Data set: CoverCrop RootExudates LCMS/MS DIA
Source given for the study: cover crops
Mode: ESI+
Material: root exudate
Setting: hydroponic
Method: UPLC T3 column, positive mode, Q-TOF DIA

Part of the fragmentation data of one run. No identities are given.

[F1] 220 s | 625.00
(506.3318 6)
(498.2534 6)
(497.2472 30)
(496.4696 4)
(496.2444 100)
(480.2235 4)
(479.2201 13)
(478.2334 7)
(425.1712 3)
(408.1451 8)
(351.0878 3)
(325.1072 5)
(207.0656 3)
(120.0811 4)

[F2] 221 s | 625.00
(506.3306 6)
(498.2537 6)
(497.2470 30)
(496.4690 4)
(496.2440 100)
(480.2216 3)
(479.2202 13)
(478.2332 8)
(425.1707 3)
(408.1445 8)
(351.0873 4)
(325.1069 5)
(207.0661 3)
(120.0806 4)

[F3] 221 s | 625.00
(506.3306 7)
(498.2543 6)
(497.2470 31)
(496.4692 4)
(496.2441 100)
(480.2229 4)
(479.2200 13)
(478.2333 8)
(425.1705 3)
(408.1453 8)
(351.0883 4)
(325.1073 5)
(207.0662 3)
(120.0810 5)

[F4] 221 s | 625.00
(506.3315 10)
(498.2558 6)
(497.2478 32)
(496.4700 4)
(496.2449 100)
(480.2234 4)
(479.2203 13)
(478.2338 8)
(425.1713 3)
(408.1452 8)
(351.0885 3)
(325.1079 5)
(207.0662 3)
(120.0808 4)

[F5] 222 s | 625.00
(533.2598 4)
(507.3341 3)
(506.3308 14)
(498.2507 5)
(497.2477 27)
(496.2448 100)
(480.2225 4)
(479.2204 13)
(478.2330 8)
(408.1450 8)
(351.0882 3)
(325.1072 5)
(207.0659 3)
(120.0811 3)

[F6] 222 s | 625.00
(533.2605 5)
(506.3312 12)
(498.2549 5)
(497.2467 26)
(496.2442 100)
(480.2231 4)
(479.2207 14)
(478.2335 8)
(425.1710 3)
(408.1450 9)
(351.0884 4)
(325.1070 5)
(207.0659 3)
(120.0812 3)

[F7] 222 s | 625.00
(533.2606 5)
(506.3311 7)
(498.2524 4)
(497.2472 26)
(496.2442 100)
(480.2228 3)
(479.2209 13)
(478.2342 7)
(408.1453 8)
(351.0886 3)
(325.1077 5)
(207.0660 3)
(120.0813 3)

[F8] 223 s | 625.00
(533.2601 3)
(506.3304 4)
(498.2504 4)
(497.2482 30)
(496.2437 100)
(480.2231 3)
(479.2209 13)
(478.2340 8)
(408.1454 8)
(325.1076 5)
(268.0813 3)
(207.0658 4)
(122.0964 4)
(120.0809 4)

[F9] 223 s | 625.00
(498.2525 5)
(497.2472 29)
(496.2442 100)
(480.2230 3)
(479.2197 12)
(478.2331 7)
(425.1703 3)
(408.1447 8)
(351.0879 3)
(325.1071 5)
(268.0810 4)
(207.0655 4)
(122.0965 5)
(120.0807 4)

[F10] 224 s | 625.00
(498.2492 4)
(497.2476 26)
(496.2440 100)
(480.2231 4)
(479.2205 14)
(478.2337 9)
(425.1716 3)
(408.1450 9)
(351.0880 4)
(325.1076 5)
(268.0811 4)
(207.0659 4)
(122.0966 6)
(120.0811 3)

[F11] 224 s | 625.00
(498.2514 4)
(497.2473 26)
(496.2440 100)
(480.2231 5)
(479.2201 18)
(478.2330 10)
(425.1704 4)
(408.1446 11)
(351.0878 4)
(325.1074 6)
(122.0965 5)

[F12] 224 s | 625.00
(498.2497 4)
(497.2470 26)
(496.2442 100)
(480.2228 4)
(479.2202 18)
(478.2335 10)
(425.1710 4)
(408.1446 10)
(351.0879 4)
(325.1071 6)
(122.0969 4)

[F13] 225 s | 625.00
(498.2508 4)
(497.2475 27)
(496.2447 100)
(480.2228 3)
(479.2204 13)
(478.2336 7)
(425.1710 3)
(408.1448 8)
(351.0874 3)
(325.1074 5)

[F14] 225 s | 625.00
(498.2490 4)
(497.2472 28)
(496.2439 100)
(479.2202 10)
(478.2336 6)
(408.1446 6)
(325.1071 4)

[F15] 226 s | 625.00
(498.2525 6)
(497.2472 27)
(496.2442 100)
(479.2204 10)
(478.2330 7)
(477.2299 5)
(408.1449 7)
(383.1127 4)
(325.1075 5)
(236.1652 7)
(207.0662 4)
(175.1188 4)
(122.0967 29)
(86.0965 4)

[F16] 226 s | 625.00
(498.2529 7)
(497.2476 28)
(496.2443 100)
(479.2219 9)
(478.2343 7)
(408.1448 7)
(383.1125 5)
(236.1650 16)
(225.1129 5)
(207.0665 6)
(175.1182 5)
(122.0967 63)
(120.0810 5)
(86.0970 6)

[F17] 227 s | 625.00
(498.2532 7)
(497.2473 29)
(496.2440 100)
(479.2207 9)
(478.2333 6)
(437.2343 5)
(408.1454 8)
(383.1134 5)
(325.1078 5)
(236.1647 16)
(207.0657 5)
(175.1187 5)
(122.0966 61)
(86.0965 5)

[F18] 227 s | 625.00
(533.2613 4)
(498.2523 7)
(497.2474 29)
(496.2445 100)
(479.2215 8)
(478.2337 6)
(437.2354 8)
(408.1457 7)
(325.1075 5)
(236.1650 9)
(207.0659 4)
(175.1182 4)
(122.0968 31)
(86.0968 3)

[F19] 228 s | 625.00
(533.2618 3)
(498.2526 6)
(497.2479 31)
(496.4697 4)
(496.2444 100)
(479.2213 8)
(478.2347 6)
(437.2356 11)
(408.1450 7)
(351.0889 3)
(325.1081 5)
(236.1649 5)
(122.0967 15)

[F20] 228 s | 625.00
(533.2619 3)
(498.2525 6)
(497.2478 30)
(496.4700 4)
(496.2447 100)
(479.2220 8)
(478.2342 6)
(438.2395 3)
(437.2361 17)
(408.1454 7)
(351.0881 3)
(325.1077 5)
(236.1650 4)
(122.0969 10)

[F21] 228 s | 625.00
(533.2608 4)
(498.2527 7)
(497.2478 30)
(496.2444 100)
(479.2207 8)
(478.2331 6)
(438.2391 5)
(437.2359 28)
(408.1452 8)
(346.1191 3)
(325.1084 5)
(236.1648 4)
(207.0658 3)
(122.0966 9)

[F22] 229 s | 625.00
(533.2607 8)
(498.2553 9)
(497.2478 28)
(496.2444 100)
(479.2213 8)
(478.2343 5)
(438.2397 8)
(437.2358 43)
(408.1453 8)
(354.2070 5)
(325.1076 5)
(236.1650 5)
(207.0661 6)
(122.0968 11)

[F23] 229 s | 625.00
(534.2666 10)
(533.2611 21)
(498.2563 12)
(497.2481 28)
(496.2448 100)
(479.2207 8)
(438.2398 11)
(437.2364 62)
(408.1455 10)
(354.2062 7)
(236.1647 6)
(207.0659 8)
(175.1188 6)
(122.0967 15)

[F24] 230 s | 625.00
(534.2653 14)
(533.2607 38)
(498.2548 9)
(497.2479 29)
(496.2444 100)
(479.2206 9)
(438.2390 14)
(437.2359 72)
(408.1447 11)
(354.2067 7)
(236.1650 13)
(207.0663 10)
(122.0969 28)
(120.0814 5)

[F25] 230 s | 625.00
(534.2657 11)
(533.2610 26)
(498.2524 6)
(497.2479 28)
(496.2446 100)
(479.2201 9)
(478.2340 5)
(438.2394 13)
(437.2360 65)
(408.1446 11)
(236.1651 16)
(207.0661 9)
(122.0969 32)
(120.0812 5)

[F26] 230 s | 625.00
(534.2664 6)
(533.2613 13)
(498.2522 6)
(497.2483 28)
(496.2447 100)
(479.2202 9)
(478.2323 5)
(438.2390 12)
(437.2358 64)
(408.1453 11)
(236.1652 14)
(207.0659 8)
(122.0968 29)
(120.0813 6)

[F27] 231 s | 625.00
(498.2510 6)
(497.2477 29)
(496.2444 100)
(479.2199 9)
(451.2145 6)
(438.2398 18)
(437.2359 90)
(408.1450 11)
(236.1655 8)
(229.1189 6)
(207.0665 7)
(167.0630 6)
(146.0605 6)
(122.0967 18)

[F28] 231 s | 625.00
(497.2478 20)
(496.2444 72)
(479.2202 6)
(453.2094 5)
(451.2151 6)
(438.2397 19)
(437.2359 100)
(408.1453 8)
(229.1190 4)
(210.0673 4)
(207.0661 5)
(167.0628 4)
(133.0872 5)
(122.0969 6)

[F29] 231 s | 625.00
(498.2517 5)
(497.2477 25)
(496.2447 83)
(479.2212 7)
(478.2339 4)
(453.2102 6)
(451.2148 8)
(438.2395 19)
(437.2360 100)
(408.1451 10)
(325.1072 4)
(229.1194 4)
(207.0662 4)
(133.0867 4)

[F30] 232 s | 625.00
(498.2512 5)
(497.2478 30)
(496.4699 3)
(496.2446 100)
(479.2205 10)
(478.2335 6)
(451.2151 5)
(438.2394 11)
(437.2358 55)
(408.1450 12)
(351.0881 4)
(325.1073 5)
(229.1185 4)
(207.0658 3)

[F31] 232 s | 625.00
(498.2505 6)
(497.2477 32)
(496.4696 4)
(496.2446 100)
(479.2209 10)
(478.2339 6)
(438.2392 4)
(437.2357 20)
(425.1703 3)
(408.1448 13)
(351.0877 4)
(325.1077 5)
(229.1189 4)

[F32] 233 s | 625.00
(498.2530 5)
(497.2478 29)
(496.2446 100)
(479.2206 9)
(478.2335 5)
(437.2352 7)
(408.1445 12)
(351.0880 4)
(325.1078 5)
(229.1183 4)

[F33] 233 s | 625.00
(507.3159 4)
(498.2509 6)
(497.2477 32)
(496.4696 4)
(496.2446 100)
(479.2207 9)
(478.2338 6)
(409.1488 3)
(408.1448 14)
(351.0880 4)
(325.1075 5)
(229.1184 5)
(146.0602 4)
(120.0809 4)

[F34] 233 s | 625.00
(507.3153 6)
(498.2518 6)
(497.2477 29)
(496.2444 100)
(479.2209 8)
(478.2342 5)
(409.1483 4)
(408.1448 15)
(351.0882 4)
(325.1078 5)
(229.1186 7)
(146.0602 5)
(130.0638 4)
(120.0811 4)

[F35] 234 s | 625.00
(619.4147 5)
(507.3153 9)
(498.2518 6)
(497.2474 28)
(496.2441 100)
(479.2200 6)
(478.2333 5)
(409.1484 4)
(408.1443 16)
(351.0883 4)
(325.1070 5)
(229.1184 9)
(192.1022 5)
(146.0603 5)

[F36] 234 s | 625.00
(619.4152 5)
(507.3150 11)
(498.2517 5)
(497.2475 29)
(496.2443 100)
(479.2207 6)
(478.2343 5)
(409.1480 5)
(408.1446 17)
(351.0876 4)
(325.1075 6)
(229.1187 9)
(192.1019 6)
(146.0599 4)

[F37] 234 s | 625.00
(619.4143 6)
(521.2565 4)
(507.3153 14)
(498.2519 6)
(497.2473 29)
(496.2442 100)
(479.2210 6)
(408.1446 18)
(383.1129 4)
(351.0879 4)
(325.1073 5)
(229.1187 8)
(192.1021 7)
(146.0600 4)

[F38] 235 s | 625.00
(619.4164 6)
(521.2572 5)
(508.3191 5)
(507.3155 20)
(498.2521 6)
(497.2481 29)
(496.2448 100)
(479.2216 6)
(408.1449 19)
(351.0874 5)
(325.1081 6)
(229.1193 9)
(192.1025 7)
(146.0601 5)

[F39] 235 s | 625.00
(619.4149 7)
(521.2568 5)
(508.3177 5)
(507.3152 22)
(498.2522 7)
(497.2478 29)
(496.2443 100)
(479.2198 6)
(408.1442 18)
(325.1078 6)
(229.1188 9)
(192.1023 8)
(146.0602 7)
(122.0968 6)

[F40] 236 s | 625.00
(619.4152 8)
(521.2573 5)
(508.3186 5)
(507.3159 19)
(498.2523 6)
(497.2477 28)
(496.2447 100)
(479.2212 6)
(408.1448 18)
(325.1072 5)
(229.1188 8)
(192.1023 8)
(146.0602 7)
(122.0963 6)

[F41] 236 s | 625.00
(619.4149 9)
(584.4387 4)
(507.3155 13)
(498.2520 6)
(497.2477 30)
(496.2446 100)
(479.2206 6)
(478.2337 5)
(409.1482 4)
(408.1440 18)
(395.2149 5)
(325.1073 6)
(229.1184 7)
(146.0603 5)

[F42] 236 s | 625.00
(619.4154 8)
(507.3153 9)
(498.2516 6)
(497.2477 32)
(496.4698 4)
(496.2448 100)
(479.2207 7)
(478.2340 5)
(409.1478 5)
(408.1443 20)
(395.2154 3)
(351.0878 4)
(325.1073 6)
(229.1188 4)

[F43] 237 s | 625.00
(619.4151 6)
(521.2570 3)
(507.3154 8)
(498.2533 5)
(497.2476 25)
(496.2446 100)
(479.2215 7)
(478.2339 5)
(409.1479 6)
(408.1444 23)
(351.0878 5)
(325.1076 7)
(229.1197 3)

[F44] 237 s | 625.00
(619.4151 4)
(507.3154 7)
(498.2537 4)
(497.2481 26)
(496.2448 100)
(479.2216 5)
(478.2330 4)
(409.1477 4)
(408.1444 18)
(351.0876 4)
(325.1074 5)

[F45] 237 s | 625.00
(619.4158 5)
(521.2568 4)
(507.3159 10)
(498.2507 4)
(497.2475 26)
(496.2438 100)
(479.2209 4)
(478.2338 3)
(409.1482 3)
(408.1445 14)
(325.1073 4)

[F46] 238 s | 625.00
(619.4153 13)
(521.2568 6)
(508.3183 7)
(507.3155 28)
(498.2512 5)
(497.2478 30)
(496.2443 100)
(479.2212 6)
(478.2336 4)
(409.1475 4)
(408.1445 18)
(351.0881 4)
(325.1072 6)
(229.1186 4)

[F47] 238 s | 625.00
(620.4191 6)
(619.4153 19)
(584.4375 5)
(508.3188 12)
(507.3155 50)
(498.2524 6)
(497.2480 29)
(496.2444 100)
(479.2208 7)
(408.1447 17)
(395.2156 6)
(383.1138 5)
(325.1082 6)
(229.1184 6)

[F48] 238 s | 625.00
(619.4150 18)
(508.3174 14)
(507.3148 57)
(498.2516 6)
(497.2470 29)
(496.2440 100)
(479.2190 7)
(436.2227 6)
(408.1444 16)
(395.2150 8)
(325.1074 6)
(229.1190 6)
(207.0663 6)
(91.0547 6)

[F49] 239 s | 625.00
(619.4149 15)
(560.2702 7)
(508.3182 13)
(507.3153 52)
(497.2475 30)
(496.2442 100)
(479.2193 7)
(436.2232 8)
(408.1443 14)
(395.2149 8)
(347.1678 6)
(325.1075 6)
(207.0659 7)
(91.0542 7)

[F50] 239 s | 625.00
(619.4144 16)
(560.2701 14)
(508.3175 13)
(507.3148 53)
(497.2472 30)
(496.2436 100)
(481.2615 18)
(436.2232 16)
(408.1447 14)
(395.2140 10)
(347.1677 8)
(333.1879 8)
(207.0663 10)
(91.0543 9)

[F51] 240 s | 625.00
(619.4147 28)
(560.2695 21)
(508.3179 18)
(507.3145 74)
(497.2459 31)
(496.2437 100)
(481.2607 49)
(436.2222 28)
(395.2151 17)
(333.1882 18)
(207.0659 14)
(122.0966 15)
(103.0543 14)
(91.0544 12)

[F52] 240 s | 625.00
(619.4172 36)
(508.3188 24)
(507.3170 100)
(497.2470 25)
(496.2457 71)
(481.2632 83)
(436.2242 26)
(333.1889 20)
(270.1493 17)
(122.0969 29)
(103.0548 31)
(91.0544 19)
(86.0966 17)
(70.0656 23)

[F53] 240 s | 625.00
(620.4182 11)
(619.4149 33)
(508.3181 25)
(507.3153 100)
(497.2435 15)
(496.2440 37)
(482.2655 15)
(481.2617 76)
(347.1679 13)
(333.1881 11)
(270.1491 14)
(131.0495 10)
(122.0968 24)
(103.0544 23)

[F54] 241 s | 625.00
(620.4175 11)
(619.4150 36)
(508.3181 25)
(507.3153 100)
(497.2431 13)
(496.2446 28)
(482.2652 17)
(481.2618 83)
(347.1675 15)
(270.1491 16)
(207.0668 9)
(131.0493 11)
(122.0965 26)
(103.0545 25)

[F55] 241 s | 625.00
(620.4172 14)
(619.4149 43)
(508.3179 23)
(507.3148 91)
(497.2427 16)
(496.2440 33)
(482.2648 21)
(481.2617 100)
(347.1671 19)
(270.1489 20)
(207.0653 9)
(131.0495 13)
(122.0968 34)
(103.0543 31)

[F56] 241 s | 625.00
(620.4182 15)
(619.4149 45)
(508.3182 18)
(507.3149 75)
(497.2443 20)
(496.2441 47)
(482.2652 21)
(481.2618 100)
(347.1676 21)
(270.1491 21)
(207.0661 11)
(131.0495 14)
(122.0968 34)
(103.0544 32)

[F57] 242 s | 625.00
(620.4189 15)
(619.4150 45)
(508.3184 18)
(507.3154 72)
(497.2448 28)
(496.2440 77)
(482.2644 20)
(481.2617 100)
(479.2193 14)
(347.1674 28)
(270.1492 20)
(131.0496 15)
(122.0968 34)
(103.0545 32)

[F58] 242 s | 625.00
(620.4181 12)
(619.4152 39)
(508.3180 13)
(507.3154 52)
(497.2455 26)
(496.2443 67)
(482.2653 20)
(481.2622 100)
(479.2206 12)
(347.1677 22)
(270.1488 15)
(131.0496 11)
(122.0966 25)
(103.0544 23)

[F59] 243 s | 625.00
(620.4180 9)
(619.4146 26)
(508.3173 6)
(507.3144 27)
(497.2429 16)
(496.2440 33)
(482.2654 20)
(481.2617 100)
(347.1675 10)
(336.2256 7)
(270.1489 10)
(131.0498 7)
(122.0966 17)
(103.0542 16)

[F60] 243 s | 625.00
(620.4181 5)
(619.4151 17)
(507.3151 21)
(497.2406 10)
(496.2439 15)
(495.2420 6)
(482.2656 21)
(481.2619 100)
(336.2256 6)
(270.1492 9)
(131.0497 7)
(122.0967 17)
(103.0547 16)
(91.0544 6)

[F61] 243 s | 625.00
(619.4135 16)
(508.3171 8)
(507.3146 29)
(497.2383 9)
(496.2431 10)
(495.2412 9)
(482.2647 20)
(481.2613 100)
(270.1489 19)
(131.0494 13)
(122.0965 33)
(107.0495 8)
(103.0543 31)
(91.0543 9)

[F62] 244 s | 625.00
(619.4132 30)
(508.3177 17)
(507.3150 68)
(496.2445 12)
(482.2650 20)
(481.2617 100)
(336.2255 14)
(270.1491 52)
(131.0495 33)
(122.0966 83)
(118.0651 17)
(107.0495 21)
(103.0545 78)
(91.0542 19)

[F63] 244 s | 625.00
(619.4137 40)
(508.3176 23)
(507.3146 89)
(481.2613 50)
(429.2335 21)
(336.2254 23)
(270.1491 63)
(207.0656 18)
(131.0496 38)
(122.0967 100)
(118.0651 23)
(107.0493 24)
(103.0544 87)
(91.0543 30)

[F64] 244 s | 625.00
(619.4124 60)
(508.3174 24)
(507.3152 100)
(429.2346 38)
(336.2254 53)
(270.1494 55)
(268.0819 22)
(207.0660 28)
(131.0499 36)
(122.0967 85)
(118.0652 36)
(117.0581 27)
(103.0545 79)
(91.0545 42)

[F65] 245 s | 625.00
(619.4112 60)
(507.3143 52)
(429.2340 55)
(427.1930 24)
(336.2254 100)
(270.1494 25)
(207.0651 23)
(130.0648 25)
(122.0965 38)
(120.0805 22)
(118.0653 41)
(117.0583 29)
(103.0544 37)
(91.0544 47)

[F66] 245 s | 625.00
(619.4099 45)
(507.3137 17)
(429.2343 57)
(427.1941 24)
(336.2257 100)
(235.1075 20)
(211.0506 19)
(207.0662 18)
(130.0644 23)
(120.0807 21)
(118.0651 39)
(117.0578 28)
(114.0923 23)
(91.0542 44)

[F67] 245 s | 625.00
(619.4081 50)
(565.2831 27)
(429.2340 72)
(427.1943 37)
(336.2257 100)
(235.1081 25)
(211.0513 24)
(207.0661 22)
(130.0647 31)
(120.0805 29)
(118.0650 65)
(117.0583 45)
(114.0921 20)
(91.0545 76)

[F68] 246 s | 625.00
(619.4108 47)
(565.2839 34)
(526.1326 31)
(429.2339 56)
(427.1940 49)
(336.2260 58)
(251.0917 25)
(211.0511 28)
(146.0608 29)
(130.0645 39)
(120.0811 27)
(118.0652 87)
(117.0584 61)
(91.0546 100)

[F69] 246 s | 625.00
(619.4118 60)
(565.2822 36)
(526.1323 38)
(429.2346 34)
(427.1934 51)
(251.0914 32)
(229.1190 30)
(211.0511 32)
(207.0664 28)
(146.0604 35)
(130.0644 55)
(118.0653 91)
(117.0579 63)
(91.0544 100)

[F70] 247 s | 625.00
(620.4157 34)
(619.4141 100)
(583.2043 31)
(565.2839 40)
(526.1323 37)
(427.1944 65)
(229.1192 41)
(211.0512 36)
(146.0603 39)
(130.0640 62)
(128.0516 29)
(118.0653 75)
(117.0582 53)
(91.0546 83)

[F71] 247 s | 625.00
(620.4166 34)
(619.4141 100)
(583.2032 27)
(565.2820 39)
(510.2255 22)
(427.1941 77)
(229.1186 40)
(211.0509 30)
(207.0663 26)
(146.0606 27)
(130.0642 46)
(118.0651 35)
(117.0581 28)
(91.0545 45)

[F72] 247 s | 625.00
(620.4164 29)
(619.4147 87)
(606.3828 25)
(565.2823 56)
(510.2241 27)
(427.1935 100)
(383.1119 23)
(229.1193 48)
(211.0505 37)
(207.0662 31)
(146.0603 27)
(130.0646 31)
(130.0557 28)
(91.0543 33)

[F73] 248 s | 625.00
(619.4141 60)
(606.3841 33)
(565.2832 92)
(526.1326 38)
(510.2237 31)
(427.1940 100)
(229.1187 62)
(212.1286 39)
(211.0507 48)
(207.0665 38)
(175.1185 30)
(146.0605 33)
(130.0546 67)
(91.0545 29)

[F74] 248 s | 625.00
(619.4135 31)
(606.3829 44)
(565.2823 100)
(526.1318 49)
(496.2445 35)
(427.1923 55)
(229.1182 58)
(212.1283 55)
(211.0505 53)
(207.0660 41)
(175.1186 35)
(155.0622 32)
(146.0610 36)
(130.0531 85)

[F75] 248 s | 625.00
(606.3842 62)
(565.2826 82)
(526.1320 47)
(496.2444 53)
(383.1118 37)
(229.1188 62)
(212.1289 73)
(211.0509 66)
(207.0658 46)
(175.1188 40)
(155.0629 34)
(146.0605 38)
(130.0517 100)
(120.0815 34)

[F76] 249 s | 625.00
(606.3829 54)
(565.2823 35)
(496.2446 88)
(383.1126 33)
(229.1183 47)
(212.1286 75)
(211.0504 64)
(207.0662 48)
(175.1182 36)
(155.0623 33)
(146.0608 34)
(130.0515 100)
(120.0812 35)
(91.0542 30)

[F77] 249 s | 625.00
(606.3823 37)
(497.2473 22)
(496.2441 76)
(383.1118 25)
(229.1183 26)
(212.1284 70)
(211.0505 44)
(207.0661 37)
(175.1192 29)
(155.0621 24)
(146.0612 22)
(130.0513 100)
(128.0521 22)
(120.0809 29)

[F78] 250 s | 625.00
(606.3832 25)
(525.2865 17)
(496.2442 52)
(383.1131 22)
(229.1178 19)
(212.1285 78)
(211.0507 37)
(207.0654 27)
(175.1192 23)
(155.0625 19)
(146.0607 16)
(130.0514 100)
(120.0813 24)
(91.0542 20)

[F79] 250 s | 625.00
(606.3839 23)
(525.2881 54)
(496.2438 34)
(383.1129 23)
(287.0556 18)
(212.1283 81)
(211.0509 35)
(207.0659 28)
(175.1183 21)
(155.0625 19)
(130.0512 100)
(128.0519 18)
(120.0811 27)
(91.0543 19)

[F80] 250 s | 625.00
(539.2664 16)
(526.2900 22)
(525.2878 100)
(383.1130 22)
(212.1282 49)
(211.0508 30)
(207.0652 25)
(175.1186 18)
(160.0756 16)
(130.0509 63)
(128.0531 20)
(120.0809 23)
(117.0579 16)
(115.0545 16)

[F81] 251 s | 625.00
(539.2676 10)
(526.2910 23)
(525.2883 100)
(383.1124 12)
(287.0551 9)
(212.1285 15)
(211.0509 16)
(207.0664 16)
(175.1185 12)
(160.0760 10)
(130.0520 22)
(120.0813 14)
(117.0580 10)
(91.0544 11)

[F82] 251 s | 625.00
(620.3998 8)
(606.3824 7)
(539.2678 8)
(526.2918 22)
(525.2883 100)
(383.1130 9)
(211.0514 12)
(207.0662 12)
(175.1184 8)
(160.0759 8)
(130.0513 8)
(120.0809 11)
(117.0584 9)
(91.0548 7)

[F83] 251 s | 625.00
(620.3987 8)
(541.2618 7)
(539.2673 7)
(526.2906 21)
(525.2880 100)
(383.1133 10)
(377.2148 6)
(211.0509 8)
(207.0658 11)
(175.1184 7)
(160.0759 7)
(136.1124 6)
(120.0810 9)
(117.0574 8)

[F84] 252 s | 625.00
(620.3977 9)
(541.2622 8)
(539.2675 7)
(526.2913 23)
(525.2878 100)
(383.1118 8)
(265.0981 11)
(211.0502 7)
(207.0669 10)
(206.0838 8)
(175.1190 7)
(160.0755 8)
(120.0810 8)
(117.0580 11)

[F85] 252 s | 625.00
(620.3986 11)
(526.2919 23)
(525.2883 100)
(391.1937 8)
(383.1138 9)
(377.2152 9)
(265.0978 26)
(247.0872 9)
(207.0654 9)
(206.0842 21)
(160.0763 9)
(128.0518 8)
(120.0815 8)
(117.0579 12)

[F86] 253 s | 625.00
(620.3987 12)
(541.2619 8)
(526.2913 23)
(525.2878 100)
(391.1941 8)
(383.1117 8)
(377.2153 8)
(265.0977 36)
(247.0874 14)
(219.0921 10)
(207.0918 7)
(207.0653 7)
(206.0840 29)
(117.0580 8)

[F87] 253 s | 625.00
(620.3995 8)
(541.2618 8)
(526.2913 22)
(525.2881 100)
(391.1941 5)
(383.1132 5)
(377.2145 7)
(266.1006 5)
(265.0977 26)
(247.0874 10)
(219.0923 7)
(207.0766 5)
(206.0841 19)
(133.0864 5)

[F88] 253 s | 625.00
(620.4001 8)
(541.2626 8)
(539.2670 4)
(527.2941 4)
(526.2920 23)
(525.2881 100)
(391.1938 4)
(377.2153 7)
(265.0977 14)
(247.0879 6)
(219.0919 4)
(207.0688 5)
(206.0840 11)
(133.0869 5)

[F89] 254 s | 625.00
(621.4028 5)
(620.3987 14)
(541.2612 8)
(539.2678 7)
(527.2927 4)
(526.2915 22)
(525.2877 100)
(391.1930 6)
(377.2142 9)
(265.0976 10)
(247.0885 5)
(207.0663 6)
(206.0840 8)
(133.0867 5)

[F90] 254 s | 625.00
(621.4024 10)
(620.3994 32)
(582.1578 9)
(541.2632 8)
(539.2673 12)
(526.2916 24)
(525.2880 100)
(391.1936 12)
(377.2151 14)
(275.1389 14)
(265.0984 10)
(229.1344 12)
(207.0655 12)
(160.0760 9)

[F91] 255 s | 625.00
(621.4020 24)
(620.3994 75)
(582.1578 24)
(526.2917 22)
(525.2878 100)
(391.1943 32)
(383.1132 19)
(377.2148 26)
(356.0984 19)
(275.1397 58)
(229.1348 48)
(207.0653 31)
(160.0752 26)
(145.0526 18)
